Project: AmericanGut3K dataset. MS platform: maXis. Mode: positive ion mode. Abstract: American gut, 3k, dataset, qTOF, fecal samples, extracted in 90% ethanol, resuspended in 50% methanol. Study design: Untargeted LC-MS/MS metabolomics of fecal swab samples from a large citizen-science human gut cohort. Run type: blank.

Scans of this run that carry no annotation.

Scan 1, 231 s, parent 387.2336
387.237 100
385.225 76
192.020 53
117.960 46
140.065 38
258.917 38
245.067 37
282.133 37
210.920 33
265.101 33

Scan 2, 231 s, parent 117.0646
115.058 100
102.945 24
74.929 19

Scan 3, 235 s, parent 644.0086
644.015 100
641.003 17
602.018 14
436.520 9
366.988 9
228.909 9
537.994 9
623.985 8
502.886 8
549.303 8

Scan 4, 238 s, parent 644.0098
644.016 100
641.001 18
243.143 15
260.946 13
207.002 11
619.098 11
543.918 10
253.034 10
195.008 10
492.977 10

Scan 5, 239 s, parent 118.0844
118.087 100
117.070 19
118.115 5
116.962 4

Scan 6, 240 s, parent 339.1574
339.158 100
305.230 13
280.163 11
278.895 10
132.997 9
135.078 8
119.084 8
217.099 7
246.026 7
290.125 7

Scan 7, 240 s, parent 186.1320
163.115 100
181.124 67
186.131 45
145.106 34
75.024 21
93.037 20
89.041 14
127.094 13
146.105 9
94.947 9

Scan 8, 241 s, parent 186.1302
163.115 100
181.125 43
145.105 34
127.092 17
84.958 13
146.104 13
186.127 9
121.067 9
107.054 9
153.097 8

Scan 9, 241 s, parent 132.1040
86.096 100
132.101 19
122.018 12
112.957 6
115.055 5

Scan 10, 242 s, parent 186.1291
163.114 100
181.125 65
145.105 29
127.096 19
176.062 13
99.067 11
144.956 11
164.108 10
139.113 9
79.021 9

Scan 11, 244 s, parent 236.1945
133.101 100
201.166 93
188.965 86
230.887 86
220.173 83
149.097 79
219.195 79
151.113 71
210.081 71
218.107 67

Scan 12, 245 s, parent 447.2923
447.298 100
388.443 12
433.459 11
122.958 9
329.000 9
80.949 9
399.099 7
386.991 6
197.039 6
117.057 6

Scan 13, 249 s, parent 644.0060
644.007 100
641.019 16
530.994 10
583.107 10
407.050 9
140.063 9
641.497 9
399.052 8
609.753 8
232.992 8

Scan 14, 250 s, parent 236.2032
133.103 100
115.005 65
170.935 65
153.072 61
91.053 50
213.027 50
203.865 48
207.055 48
105.049 46
128.116 44

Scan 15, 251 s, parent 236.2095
95.088 100
132.956 71
155.018 71
138.128 69
177.091 67
219.042 67
150.132 64
136.008 60
203.885 60
231.964 57

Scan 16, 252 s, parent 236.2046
236.203 100
134.104 14
150.127 12
207.023 10
231.052 10
207.076 9
149.061 8
217.087 7
225.044 7
187.112 7

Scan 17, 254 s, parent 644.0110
644.011 100
226.999 11
594.955 10
218.015 9
318.984 8
128.952 8
150.940 8
359.101 8
269.064 7
360.250 7

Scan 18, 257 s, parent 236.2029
236.201 100
147.114 17
143.052 11
173.097 11
177.127 11
200.941 11
172.947 10
155.972 9
149.112 8
190.966 8

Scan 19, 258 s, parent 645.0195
645.017 100
641.493 68
466.763 58
543.242 51
590.942 49
620.971 49
386.821 46
297.000 45
460.053 42
299.101 40

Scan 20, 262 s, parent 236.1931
133.102 100
150.121 98
106.071 93
121.105 77
222.102 77
211.065 73
141.091 70
219.164 70
197.026 68
105.072 66

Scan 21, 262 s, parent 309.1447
309.148 100
156.095 16
154.104 13
255.090 11
210.139 11
199.010 9
188.155 9
130.073 9
307.193 8
173.014 7

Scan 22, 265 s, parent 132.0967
86.096 100
132.101 29
87.098 15
108.910 8
96.936 6

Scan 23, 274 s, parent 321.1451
321.148 100
133.088 8
147.085 8
210.936 8
299.097 8
137.133 7
319.219 7
228.916 7
272.156 7
318.202 7

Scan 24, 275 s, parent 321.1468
321.147 100
136.906 11
286.997 10
145.023 9
189.025 9
258.897 8
319.197 7
208.120 6
275.871 6
299.027 6

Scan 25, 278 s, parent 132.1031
86.096 100
132.101 39
113.959 10
86.120 10
109.015 9
91.048 9
95.048 9

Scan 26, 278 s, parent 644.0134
644.014 100
149.025 16
274.879 13
352.247 11
143.086 10
445.980 9
599.170 9
138.907 8
210.918 8
286.056 8

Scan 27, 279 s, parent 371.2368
371.239 100
366.424 13
360.008 12
129.052 11
339.991 10
124.088 10
168.013 9
316.995 9
347.043 9
227.926 8

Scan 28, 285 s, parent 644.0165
644.010 100
256.266 19
260.875 11
433.140 11
602.044 10
641.000 10
320.186 9
571.244 9
332.997 8
552.844 8

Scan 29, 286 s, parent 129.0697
129.069 100
85.074 6
88.954 5

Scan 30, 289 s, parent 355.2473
355.248 100
231.099 10
321.113 10
192.095 10
317.204 9
161.016 8
257.136 7
146.065 7
154.941 7
312.027 7

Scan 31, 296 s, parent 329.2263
329.229 100
283.886 11
111.118 11
311.131 11
211.204 9
98.983 9
287.171 9
176.984 8
281.169 8
217.090 8

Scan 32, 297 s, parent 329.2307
329.228 100
270.959 18
174.990 11
249.151 9
324.934 9
253.986 9
289.135 9
209.159 8
326.100 8
150.136 8

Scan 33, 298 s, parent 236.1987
236.198 100
225.958 12
133.104 11
187.881 10
150.130 9
159.125 8
152.946 8
221.179 7
138.121 6
170.942 6

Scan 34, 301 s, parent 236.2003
133.102 100
201.167 86
110.098 64
221.038 62
150.951 56
220.071 48
206.984 42
172.953 38
233.068 36

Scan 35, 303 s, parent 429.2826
429.286 100
413.313 14
364.992 12
297.831 11
329.034 11
91.031 10
423.386 10
427.098 10
309.876 8
359.212 8

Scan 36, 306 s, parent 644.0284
526.826 100
228.912 97
641.017 97
495.773 92
214.953 82
467.118 79
352.947 77
340.188 74
134.920 72
575.255 72

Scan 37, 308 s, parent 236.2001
236.201 100
225.062 7
152.956 6
219.154 6
214.093 6
149.128 6
147.119 5
148.114 5
181.123 5
207.022 5

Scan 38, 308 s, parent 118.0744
115.056 100
116.105 70

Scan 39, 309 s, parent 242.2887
201.192 100
123.084 95
226.148 82
203.128 68
215.099 68
216.227 68
176.030 65
178.993 60
223.170 55
143.080 52

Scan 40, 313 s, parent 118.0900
115.053 100

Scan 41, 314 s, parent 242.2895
223.145 100
195.016 91
197.128 86
85.100 83
232.930 69
218.950 46

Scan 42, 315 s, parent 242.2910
215.091 100
171.894 64
117.065 62
227.190 57
217.053 52
175.035 50
202.842 43
232.880 43

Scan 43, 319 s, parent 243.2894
85.098 100
243.292 73
194.032 50
222.890 43
187.003 36
138.139 33
217.081 33
174.948 23

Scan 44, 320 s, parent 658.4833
117.091 100
175.133 25
658.479 15
197.057 9
343.223 9
418.908 9
521.910 9
177.140 9
472.960 9
300.194 8

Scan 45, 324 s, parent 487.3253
487.331 100
89.059 12
419.201 12
302.901 11
419.273 11
158.128 10
168.973 10
308.154 10
234.001 10
324.824 10

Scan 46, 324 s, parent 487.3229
487.324 100
466.251 13
335.983 13
485.231 13
424.189 10
446.970 10
115.963 10
284.992 10
442.188 9
432.838 8

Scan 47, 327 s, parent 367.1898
367.188 100
129.095 8
148.125 8
235.115 8
289.161 7
175.025 7
365.185 7
307.068 6
182.112 6
257.944 6

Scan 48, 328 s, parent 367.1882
367.190 100
235.153 11
365.286 8
171.142 8
333.067 8
193.193 7
299.836 7
326.955 7
298.198 7
365.345 7

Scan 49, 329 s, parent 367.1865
367.187 100
365.172 11
211.966 8
116.079 7
290.048 6
117.085 6
302.917 5
365.144 5
339.271 4
180.977 4

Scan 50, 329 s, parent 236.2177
133.103 100
150.134 90
178.127 79
161.022 75
190.963 73
170.984 67
186.054 65
219.163 63
213.100 58
151.138 56

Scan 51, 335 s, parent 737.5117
737.507 100
411.174 11
251.010 10
733.504 9
735.526 8
113.963 8
393.111 7
399.014 7
201.015 6
576.918 6

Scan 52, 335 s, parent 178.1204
178.123 100
119.049 20
99.562 13
138.478 7
140.737 5

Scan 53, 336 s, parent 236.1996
236.201 100
150.132 13
133.102 12
163.008 9
207.023 8
159.119 8
219.192 8
147.118 7
189.162 6
219.111 3

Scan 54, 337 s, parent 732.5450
732.553 100
716.525 25
175.130 18
584.170 18
715.510 18
553.763 17
278.798 16
291.216 16
365.926 16
481.233 16

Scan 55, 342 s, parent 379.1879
379.184 100
363.306 9
177.124 8
221.142 8
317.078 8
130.050 7
297.259 7
276.940 6
242.059 6
97.059 6

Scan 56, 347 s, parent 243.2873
243.288 100
85.099 69
128.084 24
169.102 24
126.082 23
230.113 19
82.938 17
201.043 17

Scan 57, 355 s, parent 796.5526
796.550 100
427.199 16
395.966 14
247.053 14
518.765 12
790.992 12
546.838 11
571.141 11
772.790 11
529.005 11

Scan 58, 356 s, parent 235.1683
180.111 100
124.085 83
150.110 83
202.078 83
133.102 69
93.062 66
188.960 57
219.176 54
117.069 51
206.193 51

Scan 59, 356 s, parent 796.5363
796.545 100
599.418 13
793.530 12
309.051 12
360.968 11
566.317 10
754.978 10
108.892 10
680.803 10
267.104 10

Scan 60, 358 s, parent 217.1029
217.104 100
91.053 10
127.008 9
136.086 7
